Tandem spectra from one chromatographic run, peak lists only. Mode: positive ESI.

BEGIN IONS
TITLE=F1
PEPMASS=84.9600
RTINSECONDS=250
56.965 100
67.017 10
67.055 10
84.960 32
END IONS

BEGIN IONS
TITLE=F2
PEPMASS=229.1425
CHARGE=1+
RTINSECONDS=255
63.052 3
66.068 3
72.937 4
90.024 4
95.086 8
96.952 3
97.101 3
99.080 3
105.034 9
113.964 100
123.080 4
130.967 6
148.977 6
210.951 4
211.930 7
229.141 16
END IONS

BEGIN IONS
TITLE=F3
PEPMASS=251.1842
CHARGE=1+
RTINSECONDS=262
59.050 21
98.984 6
101.060 4
113.939 3
120.057 14
130.008 4
148.816 4
149.023 100
150.027 3
152.046 3
162.100 5
210.953 4
214.918 5
232.926 6
END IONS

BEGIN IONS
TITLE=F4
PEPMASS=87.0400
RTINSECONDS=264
56.965 100
59.050 9
63.956 4
70.066 40
END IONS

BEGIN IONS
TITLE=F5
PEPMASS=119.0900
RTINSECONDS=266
72.937 9
78.997 17
90.948 9
91.054 100
92.058 3
97.008 10
102.013 15
END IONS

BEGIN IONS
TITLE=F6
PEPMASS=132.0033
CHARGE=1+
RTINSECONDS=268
60.045 3
69.070 2
72.938 100
73.065 12
85.065 2
86.060 3
87.044 3
90.948 24
105.069 2
113.964 66
114.091 2
115.075 2
END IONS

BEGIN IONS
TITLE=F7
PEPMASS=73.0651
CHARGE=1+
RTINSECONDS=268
51.095 8
51.502 7
55.055 41
56.965 9
61.727 7
68.254 8
73.065 100
END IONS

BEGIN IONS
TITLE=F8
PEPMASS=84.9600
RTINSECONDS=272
56.965 100
67.017 10
67.055 13
81.943 7
84.960 42
END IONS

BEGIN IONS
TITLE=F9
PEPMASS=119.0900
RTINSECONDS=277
56.943 2
72.938 11
78.997 13
90.948 8
91.054 100
97.008 9
102.013 13
END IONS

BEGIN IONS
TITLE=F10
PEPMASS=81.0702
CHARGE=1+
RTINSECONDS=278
79.055 79
81.070 100
END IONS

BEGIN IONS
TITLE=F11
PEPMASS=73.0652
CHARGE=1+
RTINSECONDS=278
55.055 64
56.965 13
61.847 9
63.373 10
63.965 10
63.972 10
73.065 100
END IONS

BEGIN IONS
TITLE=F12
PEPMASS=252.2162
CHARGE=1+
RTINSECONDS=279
59.050 50
72.096 7
98.985 14
101.060 12
113.964 36
120.057 29
149.023 100
150.026 9
152.045 7
212.037 10
END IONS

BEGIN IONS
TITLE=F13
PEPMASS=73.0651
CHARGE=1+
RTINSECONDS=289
55.055 22
55.544 7
56.965 14
62.394 7
73.065 100
END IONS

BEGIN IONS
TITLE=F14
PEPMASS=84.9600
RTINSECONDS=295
56.966 100
67.017 16
67.055 14
84.960 41
END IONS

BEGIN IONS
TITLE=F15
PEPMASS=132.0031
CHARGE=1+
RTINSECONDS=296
60.045 5
71.050 2
72.938 100
73.065 10
85.065 2
90.948 21
105.070 3
113.964 75
114.092 3
115.075 3
END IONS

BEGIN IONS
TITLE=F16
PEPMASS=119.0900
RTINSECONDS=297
72.938 15
78.997 20
90.948 13
91.054 100
92.058 3
97.008 15
102.013 21
END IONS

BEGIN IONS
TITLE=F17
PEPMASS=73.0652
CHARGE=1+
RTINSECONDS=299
52.944 6
53.696 6
55.055 15
56.050 10
56.596 6
56.965 6
57.984 6
60.263 6
60.379 7
69.540 6
73.065 100
END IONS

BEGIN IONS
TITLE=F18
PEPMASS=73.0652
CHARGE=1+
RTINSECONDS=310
53.414 8
55.055 19
56.050 13
56.113 8
56.965 13
73.065 100
END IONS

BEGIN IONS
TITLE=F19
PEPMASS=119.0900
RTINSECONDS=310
57.071 2
60.987 3
72.938 20
78.998 19
90.948 13
91.054 100
97.008 15
102.013 20
END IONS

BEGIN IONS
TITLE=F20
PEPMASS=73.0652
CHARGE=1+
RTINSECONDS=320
55.055 45
56.966 11
66.997 10
70.488 11
73.065 100
END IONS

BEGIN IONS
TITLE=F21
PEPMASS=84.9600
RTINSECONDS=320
56.966 100
67.017 9
67.055 15
84.960 28
END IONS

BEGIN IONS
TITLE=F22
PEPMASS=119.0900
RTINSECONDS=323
72.938 13
78.997 17
90.948 8
91.055 100
92.058 2
97.008 11
102.013 16
END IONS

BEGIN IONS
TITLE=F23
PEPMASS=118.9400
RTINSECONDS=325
58.066 4
59.073 3
60.987 2
72.081 2
72.938 14
78.998 14
79.054 2
90.948 9
91.054 100
92.058 2
97.008 9
100.112 4
102.013 15
118.943 2
END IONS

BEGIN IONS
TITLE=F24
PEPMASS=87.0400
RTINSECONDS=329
56.965 100
59.050 10
70.066 48
END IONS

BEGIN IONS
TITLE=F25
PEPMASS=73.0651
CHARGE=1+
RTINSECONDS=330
55.055 31
56.965 21
65.241 15
73.065 100
END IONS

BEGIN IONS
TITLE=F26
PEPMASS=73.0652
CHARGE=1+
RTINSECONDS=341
52.968 12
55.055 18
56.965 15
60.231 13
67.513 13
73.065 100
END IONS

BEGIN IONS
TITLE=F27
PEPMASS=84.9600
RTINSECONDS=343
56.074 5
56.965 100
67.017 9
67.055 13
84.960 34
END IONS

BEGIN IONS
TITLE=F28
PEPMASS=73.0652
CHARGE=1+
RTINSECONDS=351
55.055 34
56.050 14
56.965 17
59.458 7
69.263 7
69.283 8
73.065 100
END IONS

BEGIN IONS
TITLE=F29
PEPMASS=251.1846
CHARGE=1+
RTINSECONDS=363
59.050 26
98.984 7
120.057 18
149.023 100
150.026 4
163.076 4
163.149 4
177.055 6
214.918 12
232.928 13
233.190 4
END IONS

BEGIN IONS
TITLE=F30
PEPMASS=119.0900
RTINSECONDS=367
56.943 3
57.071 3
72.937 12
78.998 18
90.948 4
91.055 100
92.058 3
97.008 13
102.013 20
END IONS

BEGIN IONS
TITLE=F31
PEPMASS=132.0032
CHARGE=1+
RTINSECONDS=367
60.045 4
69.070 3
72.938 100
73.065 15
85.065 3
86.061 4
87.044 3
90.948 24
98.040 2
105.070 4
113.964 80
114.091 2
END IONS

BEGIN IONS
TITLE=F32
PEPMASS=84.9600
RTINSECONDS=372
56.965 100
67.017 9
67.055 17
84.960 48
END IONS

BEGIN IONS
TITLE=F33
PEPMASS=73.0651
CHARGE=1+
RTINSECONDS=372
50.887 6
54.728 7
55.055 21
56.050 8
56.965 17
61.784 7
67.801 7
73.065 100
END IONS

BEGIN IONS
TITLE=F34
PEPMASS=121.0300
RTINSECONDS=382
56.965 7
59.050 2
79.055 4
84.960 100
93.070 8
102.970 8
104.009 4
105.034 3
121.028 7
END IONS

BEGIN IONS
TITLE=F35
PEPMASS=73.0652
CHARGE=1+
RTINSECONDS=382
51.498 6
53.219 7
55.055 32
56.050 9
56.965 12
58.425 6
61.028 6
70.165 7
73.065 100
END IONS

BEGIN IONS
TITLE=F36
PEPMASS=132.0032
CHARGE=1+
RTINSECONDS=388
60.045 4
71.049 3
72.938 100
73.065 12
85.065 4
86.061 3
90.022 2
90.948 22
113.963 66
114.055 3
114.091 2
END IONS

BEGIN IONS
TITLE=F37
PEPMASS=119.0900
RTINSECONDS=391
56.943 2
72.938 10
78.997 21
90.948 4
91.054 100
93.046 2
97.008 12
102.013 17
END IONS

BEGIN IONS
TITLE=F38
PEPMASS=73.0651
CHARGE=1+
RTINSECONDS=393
55.055 21
56.965 10
66.010 8
67.883 7
73.065 100
END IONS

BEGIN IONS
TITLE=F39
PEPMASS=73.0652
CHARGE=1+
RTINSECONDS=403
55.055 25
56.050 16
56.965 9
59.029 8
73.065 100
END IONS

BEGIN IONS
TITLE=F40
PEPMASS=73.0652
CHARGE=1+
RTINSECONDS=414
50.092 7
51.404 7
53.418 10
55.055 19
56.050 15
60.406 7
60.543 7
61.577 8
73.065 100
END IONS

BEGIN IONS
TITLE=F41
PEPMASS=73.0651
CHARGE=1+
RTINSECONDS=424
55.055 25
64.976 8
73.065 100
END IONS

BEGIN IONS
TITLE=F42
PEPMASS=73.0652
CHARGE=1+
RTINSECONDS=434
50.366 6
55.055 19
55.914 6
56.050 11
73.065 100
END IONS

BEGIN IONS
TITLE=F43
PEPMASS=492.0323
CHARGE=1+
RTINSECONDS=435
90.025 3
95.052 3
106.991 3
147.935 3
148.813 3
162.836 3
402.962 100
403.964 33
404.941 12
463.511 6
END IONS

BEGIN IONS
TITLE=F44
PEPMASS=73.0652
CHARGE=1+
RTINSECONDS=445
56.050 30
67.147 19
73.065 100
END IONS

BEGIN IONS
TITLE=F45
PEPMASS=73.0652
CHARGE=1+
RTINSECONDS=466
51.501 13
70.443 9
71.138 10
73.065 100
END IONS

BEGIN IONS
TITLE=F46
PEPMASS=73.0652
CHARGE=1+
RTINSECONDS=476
51.606 7
55.055 6
56.050 16
57.070 9
58.588 6
63.846 9
69.844 7
73.065 100
END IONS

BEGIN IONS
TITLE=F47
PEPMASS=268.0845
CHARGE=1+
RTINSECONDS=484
59.050 6
98.984 70
131.144 6
149.023 37
171.822 7
177.090 12
195.101 27
205.783 7
209.116 10
223.023 100
227.058 11
245.070 27
END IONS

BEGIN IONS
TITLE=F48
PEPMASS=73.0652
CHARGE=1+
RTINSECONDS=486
54.453 9
55.055 8
55.512 8
56.050 14
61.819 8
61.964 8
67.549 9
73.065 100
END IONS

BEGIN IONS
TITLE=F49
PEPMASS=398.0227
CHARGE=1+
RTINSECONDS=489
326.963 14
327.965 2
344.974 100
345.975 23
END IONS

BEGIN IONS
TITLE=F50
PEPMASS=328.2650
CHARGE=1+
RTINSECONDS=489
75.026 27
93.037 8
97.066 2
98.984 100
117.073 4
211.074 31
253.085 4
268.264 9
286.220 2
301.013 2
304.231 3
324.171 3
END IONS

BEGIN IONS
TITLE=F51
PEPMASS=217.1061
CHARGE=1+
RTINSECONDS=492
55.055 4
67.055 4
69.070 79
73.065 4
83.049 14
89.060 17
101.060 15
109.101 6
111.044 47
111.117 52
127.075 5
129.054 4
129.127 4
131.001 6
149.012 3
155.070 94
173.080 85
217.105 100
END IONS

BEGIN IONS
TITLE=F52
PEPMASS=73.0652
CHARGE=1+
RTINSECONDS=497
50.639 8
51.064 6
53.003 8
53.710 7
55.055 11
56.050 9
67.869 8
73.065 100
END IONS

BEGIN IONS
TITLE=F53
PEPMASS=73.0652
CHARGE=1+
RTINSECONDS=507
50.497 12
65.053 14
67.828 13
73.065 100
END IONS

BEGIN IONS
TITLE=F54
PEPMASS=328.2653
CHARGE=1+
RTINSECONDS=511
75.027 100
93.037 36
98.984 71
117.073 17
286.220 13
287.221 2
304.228 16
END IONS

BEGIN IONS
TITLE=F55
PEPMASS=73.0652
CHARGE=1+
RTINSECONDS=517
50.207 12
69.573 12
73.065 100
END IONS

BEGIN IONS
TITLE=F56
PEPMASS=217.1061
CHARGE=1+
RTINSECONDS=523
55.055 9
67.055 5
69.070 46
83.050 11
83.086 9
89.060 12
93.070 4
97.101 25
101.060 10
107.086 14
111.044 45
111.117 30
125.096 31
129.054 4
135.080 5
155.070 71
173.080 72
217.105 100
END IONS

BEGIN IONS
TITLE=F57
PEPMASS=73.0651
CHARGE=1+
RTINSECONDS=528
50.748 19
55.902 16
73.065 100
END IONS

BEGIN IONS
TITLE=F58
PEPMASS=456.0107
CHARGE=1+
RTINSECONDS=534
89.060 7
133.086 4
148.818 3
160.118 3
191.983 3
230.147 4
402.963 100
403.964 21
404.942 12
END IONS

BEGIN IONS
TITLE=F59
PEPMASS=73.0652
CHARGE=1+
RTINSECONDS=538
52.338 11
56.050 18
66.112 12
73.065 100
END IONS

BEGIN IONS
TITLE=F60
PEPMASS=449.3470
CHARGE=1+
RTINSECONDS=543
74.097 35
316.108 4
329.078 3
344.101 21
345.104 4
372.096 100
373.099 24
376.259 11
END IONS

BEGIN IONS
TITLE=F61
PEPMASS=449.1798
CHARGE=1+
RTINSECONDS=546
74.097 23
316.107 5
329.077 3
344.101 23
345.105 3
372.096 100
373.100 18
376.260 6
END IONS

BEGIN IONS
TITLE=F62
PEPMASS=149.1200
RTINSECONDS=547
59.050 45
65.039 12
73.065 94
121.028 100
END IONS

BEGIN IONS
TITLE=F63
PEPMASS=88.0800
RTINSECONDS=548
60.081 33
70.066 100
72.045 96
END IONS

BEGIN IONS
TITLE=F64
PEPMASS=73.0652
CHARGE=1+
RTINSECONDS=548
63.990 11
64.481 13
73.065 100
END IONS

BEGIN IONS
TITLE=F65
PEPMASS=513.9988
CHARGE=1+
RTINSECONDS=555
58.960 5
62.908 6
444.005 7
460.949 100
461.950 36
478.965 13
490.033 7
END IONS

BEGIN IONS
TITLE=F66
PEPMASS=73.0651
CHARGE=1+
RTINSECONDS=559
51.500 16
52.578 12
56.050 19
65.446 15
73.065 100
END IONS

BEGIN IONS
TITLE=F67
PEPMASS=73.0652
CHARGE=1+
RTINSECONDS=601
61.442 23
73.065 100
END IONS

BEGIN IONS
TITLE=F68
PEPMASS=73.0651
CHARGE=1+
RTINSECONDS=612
53.418 15
66.533 13
71.098 16
73.065 100
END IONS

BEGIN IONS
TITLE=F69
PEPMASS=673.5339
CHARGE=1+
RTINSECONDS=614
57.070 3
62.905 4
75.027 100
81.070 4
90.979 4
92.955 5
93.037 36
113.933 4
117.073 45
165.006 4
191.097 4
286.219 9
304.230 25
335.922 6
393.102 6
437.536 5
464.366 5
END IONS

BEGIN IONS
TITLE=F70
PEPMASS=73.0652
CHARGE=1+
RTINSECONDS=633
56.732 43
57.141 44
63.013 51
73.065 100
END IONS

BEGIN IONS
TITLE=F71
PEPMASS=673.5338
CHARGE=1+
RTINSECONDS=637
75.027 100
93.037 28
117.073 41
286.220 17
304.229 20
328.266 11
END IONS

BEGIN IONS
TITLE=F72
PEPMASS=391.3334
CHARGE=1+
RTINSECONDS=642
57.070 4
75.027 31
93.037 6
117.073 16
149.023 100
150.027 3
152.810 3
198.132 3
225.086 4
231.989 4
236.905 3
286.220 16
304.230 16
343.240 4
END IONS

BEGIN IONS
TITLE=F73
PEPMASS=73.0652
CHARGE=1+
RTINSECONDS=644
50.006 52
54.299 60
54.685 54
60.263 55
65.114 55
73.065 100
END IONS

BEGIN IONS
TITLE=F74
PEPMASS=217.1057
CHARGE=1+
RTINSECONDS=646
55.055 4
57.013 3
69.070 25
83.049 6
89.060 4
101.060 4
111.044 27
111.117 17
111.876 3
124.076 3
127.956 3
153.810 4
155.070 51
173.080 51
199.095 6
217.104 100
END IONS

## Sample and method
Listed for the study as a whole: Bacteria, Fungi
Acquired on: Q Exactive Plus
Study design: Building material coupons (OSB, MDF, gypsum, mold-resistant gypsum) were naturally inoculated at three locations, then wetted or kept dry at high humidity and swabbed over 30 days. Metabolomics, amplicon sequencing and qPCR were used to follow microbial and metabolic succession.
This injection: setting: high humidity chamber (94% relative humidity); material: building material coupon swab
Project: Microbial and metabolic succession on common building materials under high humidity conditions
